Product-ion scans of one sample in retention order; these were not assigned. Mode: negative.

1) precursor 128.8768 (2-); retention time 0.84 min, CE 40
57.8295:7 68.9969:36 71.0125:12 72.9919:8 84.9837:23 85.0281:13 109.8511:8 113.9944:15 128.8769:100 220.0789:47

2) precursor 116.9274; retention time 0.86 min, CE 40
99.9246:17 100.9247:1 116.9277:100

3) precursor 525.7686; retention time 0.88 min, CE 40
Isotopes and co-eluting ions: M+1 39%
99.9257:80 103.9077:81 159.9278:78 168.0531:78 244.1642:83 250.1291:83 264.9288:100 276.2599:83 307.8526:96

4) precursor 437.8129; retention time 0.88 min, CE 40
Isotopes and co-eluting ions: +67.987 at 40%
99.9245:38 103.9192:19 201.0695:16 219.1127:100 227.1706:14 253.7781:13 269.2126:25 307.8554:21

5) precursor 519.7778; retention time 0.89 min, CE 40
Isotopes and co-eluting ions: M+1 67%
54.9966:58 89.9391:65 99.9251:100 167.8682:57 169.0802:65 305.8605:72 469.0570:75

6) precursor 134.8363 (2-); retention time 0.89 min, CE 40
75.0076:48 134.8352:100 220.0996:89

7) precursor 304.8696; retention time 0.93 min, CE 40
74.9528:42 87.9241:36 101.9235:42 102.9477:38 103.9191:64 118.9423:100 130.9827:64 158.9778:67 162.9331:51 246.8105:51

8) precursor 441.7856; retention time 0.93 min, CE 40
99.9249:15 111.1398:9 218.2004:100 283.8021:17

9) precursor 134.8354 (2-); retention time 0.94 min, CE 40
218.7487:100

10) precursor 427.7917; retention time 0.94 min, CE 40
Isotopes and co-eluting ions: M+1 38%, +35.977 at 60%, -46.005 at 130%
73.0731:31 221.1904:100 221.2163:76 315.1088:38 386.9204:37

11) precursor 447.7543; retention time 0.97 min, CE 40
81.0406:8 99.9243:21 102.0686:9 199.8500:13 218.2018:100 401.8091:12

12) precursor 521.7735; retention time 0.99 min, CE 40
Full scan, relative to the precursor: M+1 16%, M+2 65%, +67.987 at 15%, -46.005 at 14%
78.0746:13 87.9241:17 102.9477:28 103.9191:31 120.9207:17 121.1150:17 219.1519:94 219.1790:33 307.8560:100 427.7632:15

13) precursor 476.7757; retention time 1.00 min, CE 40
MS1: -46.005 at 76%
72.0206:49 78.9762:50 110.0779:51 191.8649:48 224.8160:100 404.3600:53

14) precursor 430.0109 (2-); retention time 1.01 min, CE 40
78.9578:100 84.6107:6 95.5716:7 99.9246:13 126.6105:6 220.0959:41 315.1396:7 447.8012:7 535.1523:7

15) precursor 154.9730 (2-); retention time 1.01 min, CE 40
66.9430:17 66.9935:23 110.9096:17 110.9325:11 110.9832:100 111.0436:10 112.0153:28 140.0105:64 154.9729:27 218.4218:59

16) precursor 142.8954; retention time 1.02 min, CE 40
71.3444:47 75.0073:85 75.7868:34 85.2664:34 93.8542:38 98.9054:100 119.9846:31 120.2474:36

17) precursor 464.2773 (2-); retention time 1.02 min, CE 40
65.0248:10 78.9580:12 218.5395:14 218.5650:71 267.2326:100 275.2662:10 283.8017:33 303.4500:10 395.7816:12 464.2787:66

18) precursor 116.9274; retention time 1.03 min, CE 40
99.9246:17 100.9247:1 116.9277:100

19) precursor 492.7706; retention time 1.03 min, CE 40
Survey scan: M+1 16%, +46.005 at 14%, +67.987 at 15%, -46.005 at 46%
69.0501:22 146.8822:34 219.0530:95 219.0802:100 267.2352:24 336.8051:35 356.8324:23 369.1078:21 446.1933:22 465.8959:22

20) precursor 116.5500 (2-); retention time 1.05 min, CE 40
99.9246:100

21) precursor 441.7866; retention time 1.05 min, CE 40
127.0966:41 224.8119:52 283.8009:100 390.1991:38 395.7836:46 408.0580:40

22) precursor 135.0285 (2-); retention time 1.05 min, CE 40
75.0075:36 135.0289:49 218.5098:100

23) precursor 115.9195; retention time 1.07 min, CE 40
99.9247:100 115.9197:51

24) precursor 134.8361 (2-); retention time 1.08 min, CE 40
219.5442:100

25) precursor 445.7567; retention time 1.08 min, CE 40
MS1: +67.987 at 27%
103.9192:36 219.0438:89 219.0715:100 299.8254:31 361.7798:27

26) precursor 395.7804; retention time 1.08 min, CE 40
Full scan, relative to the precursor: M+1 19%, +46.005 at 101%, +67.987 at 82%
76.9406:32 99.9247:51 127.1345:34 149.8389:31 227.2002:49 283.8002:100

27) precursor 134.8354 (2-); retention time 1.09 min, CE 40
75.0076:100 219.8103:86

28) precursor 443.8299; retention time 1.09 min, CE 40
86.0319:37 87.9241:39 103.9193:45 172.1794:35 224.1316:63 224.1551:63 288.1348:38 297.8282:51 307.8580:100 326.1003:38

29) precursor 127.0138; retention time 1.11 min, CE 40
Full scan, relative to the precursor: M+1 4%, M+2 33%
61.8863:4 71.0129:5 82.9884:6 86.0239:13 99.0077:7 100.0394:9 112.0156:6 127.0136:100

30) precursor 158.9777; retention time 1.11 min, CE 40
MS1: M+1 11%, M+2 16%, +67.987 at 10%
70.9977:6 86.9926:14 102.9876:41 114.9874:8 130.9826:100 131.9834:5 158.9775:5

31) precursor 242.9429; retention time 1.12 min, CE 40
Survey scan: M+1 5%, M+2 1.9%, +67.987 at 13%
118.9652:17 122.8930:6 130.9430:4 146.9601:72 174.9553:100 220.1938:5 220.2199:7

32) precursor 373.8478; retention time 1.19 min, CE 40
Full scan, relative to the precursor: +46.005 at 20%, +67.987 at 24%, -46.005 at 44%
52.5579:23 56.5638:27 65.3508:22 99.9246:40 112.8397:24 120.6643:25 121.4728:23 221.7111:100 267.5552:31 305.8636:31

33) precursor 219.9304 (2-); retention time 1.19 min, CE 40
87.9240:16 99.9245:19 103.9190:39 129.8662:100 130.8741:13 161.8560:77 175.8613:13 184.8760:11 190.8493:12 191.8468:12

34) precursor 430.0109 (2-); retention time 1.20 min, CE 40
65.8084:10 78.9579:100 123.8052:11 138.3974:11 186.4195:11 219.8355:21 219.8614:60 233.9620:10 235.2459:11 707.9525:13

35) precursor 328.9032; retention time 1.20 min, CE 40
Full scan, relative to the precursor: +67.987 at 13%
90.9323:63 92.9191:54 99.9245:100 136.9087:50 146.9228:40 180.8989:49 192.9284:32 219.1020:99 240.8558:37 261.8504:40

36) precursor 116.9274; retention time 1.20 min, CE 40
99.9246:18 100.9247:1 116.9276:100

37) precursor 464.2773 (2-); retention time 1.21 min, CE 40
78.9577:11 99.9245:16 218.1870:100 225.4396:9 267.2334:77 283.8008:35 395.7784:12 407.8998:10 464.2809:37 729.3654:9

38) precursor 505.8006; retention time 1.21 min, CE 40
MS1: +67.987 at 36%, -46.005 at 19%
67.0547:12 103.9191:21 155.9915:14 166.0359:15 181.8438:16 219.2538:100 393.8272:17 437.8163:24

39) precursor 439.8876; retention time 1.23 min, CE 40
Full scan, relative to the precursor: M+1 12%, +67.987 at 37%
62.0940:12 87.9240:14 103.9191:28 219.0546:100 235.9247:84

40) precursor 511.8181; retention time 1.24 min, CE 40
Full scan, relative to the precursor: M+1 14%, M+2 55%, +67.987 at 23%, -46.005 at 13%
71.9139:24 106.0459:23 195.0571:22 217.8596:25 219.0263:85 219.0537:100 276.0451:25 307.8567:86 324.1884:23

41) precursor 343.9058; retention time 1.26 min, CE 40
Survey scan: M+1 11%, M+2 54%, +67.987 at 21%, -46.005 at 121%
87.9241:76 99.9242:58 103.9190:60 138.9055:50 157.1808:48 180.8988:55 207.9308:100 234.1582:51 236.1086:50 276.2449:47

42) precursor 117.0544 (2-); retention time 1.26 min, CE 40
99.9247:100 100.9248:9

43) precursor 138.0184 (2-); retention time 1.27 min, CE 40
66.8860:17 94.9158:68 108.0205:17 110.8942:62 111.0078:36 138.0186:100 151.3189:19 222.6481:18 224.5545:18 224.8126:27

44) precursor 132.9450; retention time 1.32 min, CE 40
75.0075:13 96.9687:9 115.9194:100

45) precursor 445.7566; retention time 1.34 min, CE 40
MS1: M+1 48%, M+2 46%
66.6270:10 100.2106:10 151.3835:12 158.4766:10 158.6959:11 218.5085:23 218.5341:100 261.0162:11 309.8588:15 417.7816:11

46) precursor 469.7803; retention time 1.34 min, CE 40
50.4875:12 54.9161:11 146.2323:12 219.3541:100 283.7998:15 303.4535:17 396.6598:13

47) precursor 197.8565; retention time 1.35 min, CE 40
103.9189:6 122.8929:3 160.8412:37 162.8384:100

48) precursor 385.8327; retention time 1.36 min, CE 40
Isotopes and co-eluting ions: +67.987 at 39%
74.0285:22 99.9246:37 183.9117:35 219.1293:100 219.1558:67 271.8391:40

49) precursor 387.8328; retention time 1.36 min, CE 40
94.0315:12 99.9246:38 148.1016:13 185.8498:14 205.7646:13 220.0548:100 255.8266:16 275.8505:15

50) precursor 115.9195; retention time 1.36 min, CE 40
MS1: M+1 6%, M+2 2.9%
99.9247:100 115.9196:62

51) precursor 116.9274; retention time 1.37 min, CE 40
99.9246:18 100.9246:1 116.9277:100

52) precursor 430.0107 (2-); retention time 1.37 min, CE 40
78.9578:100 138.6584:12 149.6476:10 223.6106:17 223.6303:14 223.7841:11 292.8208:10 515.8118:10 769.7799:13 819.6238:11

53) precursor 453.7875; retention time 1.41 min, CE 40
50.8710:9 52.2559:10 54.1354:8 57.4806:10 88.5012:10 213.3921:9 218.3350:100 223.0770:10 307.8554:15 348.6417:10

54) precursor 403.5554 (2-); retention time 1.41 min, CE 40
70.2296:18 78.9580:50 83.3949:20 94.5580:18 99.9248:30 102.9480:24 220.4906:100 267.2336:64 277.3596:19 654.6832:22

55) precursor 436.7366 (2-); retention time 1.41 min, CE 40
63.3655:33 84.0709:31 99.9243:31 199.5582:30 204.7368:34 211.5730:32 222.3774:32 222.4000:100 264.8430:37 525.4888:33

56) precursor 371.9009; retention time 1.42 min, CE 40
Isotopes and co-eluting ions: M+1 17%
99.9248:73 103.9192:60 221.1053:100 221.1307:63 235.9255:89 239.0047:32

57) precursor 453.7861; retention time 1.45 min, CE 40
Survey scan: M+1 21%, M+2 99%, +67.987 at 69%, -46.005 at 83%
122.8819:78 134.0333:76 137.0792:82 186.9629:87 224.8135:92 307.8552:100 412.1229:93

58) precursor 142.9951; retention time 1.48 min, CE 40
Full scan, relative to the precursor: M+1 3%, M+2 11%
75.0075:100 113.9251:3 114.9873:7

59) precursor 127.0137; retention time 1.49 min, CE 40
86.0234:9 127.0136:100

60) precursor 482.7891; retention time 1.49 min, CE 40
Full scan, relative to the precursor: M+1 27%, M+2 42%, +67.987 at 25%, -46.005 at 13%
61.0193:67 80.0388:64 174.8786:100 174.9557:98

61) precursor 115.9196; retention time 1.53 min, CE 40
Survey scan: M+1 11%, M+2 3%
99.9247:100 115.9197:66

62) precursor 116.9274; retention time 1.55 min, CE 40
99.9246:17 100.9247:1 116.9277:100

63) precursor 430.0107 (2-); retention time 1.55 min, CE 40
62.2339:6 77.0755:6 78.9578:100 84.2524:6 99.9241:7 105.7077:6 141.6398:7 223.6530:15 223.6752:8 731.4018:7

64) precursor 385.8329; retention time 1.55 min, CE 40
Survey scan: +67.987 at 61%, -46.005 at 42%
54.3296:28 61.2299:22 99.9244:36 130.8990:22 132.3990:24 219.7058:86 219.7333:100 227.5756:24 271.8399:40

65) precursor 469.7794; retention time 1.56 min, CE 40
125.8719:21 128.0293:20 148.8220:22 210.1360:22 219.1313:100 219.1578:76

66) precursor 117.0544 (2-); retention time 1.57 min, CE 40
99.9246:100 100.9248:9 219.8820:5

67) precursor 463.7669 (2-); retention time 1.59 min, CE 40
82.1299:21 106.5767:20 146.2993:20 219.6785:40 219.7046:89 231.9646:21 267.2321:100 283.7998:33 323.6526:22 759.1184:22

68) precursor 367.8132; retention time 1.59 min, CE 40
64.8790:19 65.2154:21 78.3288:20 98.4124:22 103.9194:21 219.6433:100 219.6703:54 284.4156:20

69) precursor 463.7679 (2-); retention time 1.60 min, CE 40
78.9577:12 99.5453:11 108.9636:12 188.4296:11 218.8777:100 267.2330:62 283.8015:20 298.6963:11 408.5461:11

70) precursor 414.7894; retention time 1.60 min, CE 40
152.8707:14 171.1549:13 219.0656:100 258.8223:39 302.8130:18 346.8034:16 401.4529:14 412.4507:13

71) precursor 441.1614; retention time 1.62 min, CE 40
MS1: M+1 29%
67.0520:57 68.9793:65 100.0214:62 178.0695:58 224.8084:81 224.8309:100 250.0187:59

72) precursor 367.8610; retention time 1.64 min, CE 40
103.9189:21 113.9074:16 206.8242:25 214.0797:15 219.0519:100 219.0784:39

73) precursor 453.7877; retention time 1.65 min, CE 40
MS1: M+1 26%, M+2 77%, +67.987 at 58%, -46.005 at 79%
63.6784:36 70.6503:37 105.5027:36 122.6370:40 218.5333:100 224.3702:38 224.8090:40 224.8323:39 233.8951:37 287.3785:36

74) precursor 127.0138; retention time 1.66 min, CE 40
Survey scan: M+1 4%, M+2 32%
86.0238:11 99.0078:7 100.0388:6 122.8919:5 127.0136:100

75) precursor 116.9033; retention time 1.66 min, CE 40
99.9246:100 100.9248:9 116.9022:7

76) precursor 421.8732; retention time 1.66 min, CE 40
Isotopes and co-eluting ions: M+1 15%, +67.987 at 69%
76.0496:49 102.9477:86 253.2182:69 307.8564:100

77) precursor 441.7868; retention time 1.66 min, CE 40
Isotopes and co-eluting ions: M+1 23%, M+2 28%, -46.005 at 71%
56.7178:19 57.1788:20 86.5766:26 106.4092:20 119.8166:21 155.2464:18 219.6070:100 219.6342:66

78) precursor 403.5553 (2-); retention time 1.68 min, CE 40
68.9385:13 78.9579:53 80.1860:13 98.4454:14 103.8046:14 219.5115:100 267.2332:61 297.0960:15 403.5568:17 738.4607:18

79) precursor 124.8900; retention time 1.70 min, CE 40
69.0335:17 88.0014:15 97.0281:22 124.8909:100

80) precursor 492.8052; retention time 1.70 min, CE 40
101.0137:32 221.2199:100 224.8584:35 238.1155:27 242.0439:28 267.2336:39 283.0194:32 344.8222:32 356.8297:44

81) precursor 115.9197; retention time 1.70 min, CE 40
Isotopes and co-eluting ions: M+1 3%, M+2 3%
99.9248:100 115.9198:88

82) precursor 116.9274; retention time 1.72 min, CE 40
99.9246:17 100.9247:1 116.9276:100

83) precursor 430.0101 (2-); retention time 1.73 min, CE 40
78.9579:100 101.4653:10 116.1921:10 152.2989:10 219.0923:89 246.1548:10 274.0253:11 321.4950:11 386.1217:11 809.5049:12

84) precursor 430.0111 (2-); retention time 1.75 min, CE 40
78.9579:100 116.9285:11 214.6137:13 219.6938:76 222.8876:23 335.8695:10

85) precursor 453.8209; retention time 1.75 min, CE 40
73.9565:13 78.1755:9 163.7357:10 218.6471:100

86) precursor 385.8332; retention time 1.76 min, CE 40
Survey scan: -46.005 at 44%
87.2319:14 93.2013:16 94.5180:15 106.8152:15 111.8968:16 122.3107:14 206.6745:15 220.2612:100 382.8274:17

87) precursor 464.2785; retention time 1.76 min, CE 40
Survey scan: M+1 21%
175.8514:13 203.8208:14 222.2175:27 263.8067:14 267.2320:100 283.8017:43 351.7899:15 464.2803:58

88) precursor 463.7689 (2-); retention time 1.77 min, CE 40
86.5866:19 86.7635:19 121.7505:17 220.1493:32 220.1753:100 262.3547:22 267.2336:78 283.8012:35 431.6528:22 901.8162:21

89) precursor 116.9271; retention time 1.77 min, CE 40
99.9246:16 100.9248:1 116.9276:100

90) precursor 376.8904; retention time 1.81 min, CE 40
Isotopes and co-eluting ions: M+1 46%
64.7900:32 99.9244:73 100.1857:33 195.7552:38 220.6263:100 220.6530:77 245.2214:34 276.8050:52

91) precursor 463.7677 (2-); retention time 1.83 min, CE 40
196.2422:16 219.9551:100 267.2333:57 283.8013:35 790.6448:14 918.9474:15

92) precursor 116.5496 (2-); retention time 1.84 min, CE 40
99.9246:100 219.2219:5

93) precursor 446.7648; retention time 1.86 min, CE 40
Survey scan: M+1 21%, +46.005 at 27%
66.9205:16 99.9245:22 219.1691:18 219.2149:49 219.2411:100 278.8000:20 328.2373:20 378.7791:22

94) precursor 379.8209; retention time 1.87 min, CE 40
99.9244:30 100.1315:19 112.0535:18 152.8905:23 219.9554:53 219.9817:76 246.9106:23 249.8314:25 265.8261:41 283.8382:100

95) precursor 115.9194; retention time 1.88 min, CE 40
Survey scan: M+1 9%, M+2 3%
99.9247:100 115.9196:66

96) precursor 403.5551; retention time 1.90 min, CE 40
78.9576:98 134.0461:27 219.0289:100 219.0562:80 243.8798:39 261.8888:21 267.2326:72 282.1822:21 369.8310:24

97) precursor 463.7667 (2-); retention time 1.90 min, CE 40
86.3621:22 110.1435:20 114.8933:28 183.2843:23 219.9751:100 220.0012:43 267.2338:75 283.8025:40 395.7794:28

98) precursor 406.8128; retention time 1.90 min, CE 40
53.8052:13 99.9248:21 146.8110:13 149.7244:15 152.7843:14 219.6956:100 332.8120:19

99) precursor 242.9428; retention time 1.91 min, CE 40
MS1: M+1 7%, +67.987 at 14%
68.9947:22 79.0550:7 112.9843:30 118.9654:12 122.8931:15 123.1218:6 146.9600:81 174.9549:100

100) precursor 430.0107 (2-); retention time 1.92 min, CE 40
68.7949:15 78.6384:14 78.9578:100 136.4635:12 183.3117:13 195.0285:12 220.9090:70 240.0794:16 566.2107:18 644.7396:18

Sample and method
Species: Edwardsiella tarda
Mass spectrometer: Agilent 6470A
Sample: material: Bacterial cells; time: 5 h; medium: M9 minimal medium; treatment: exogenous L-arginine; strain: ATCC 15947; sample source: Wild-type
Dataset: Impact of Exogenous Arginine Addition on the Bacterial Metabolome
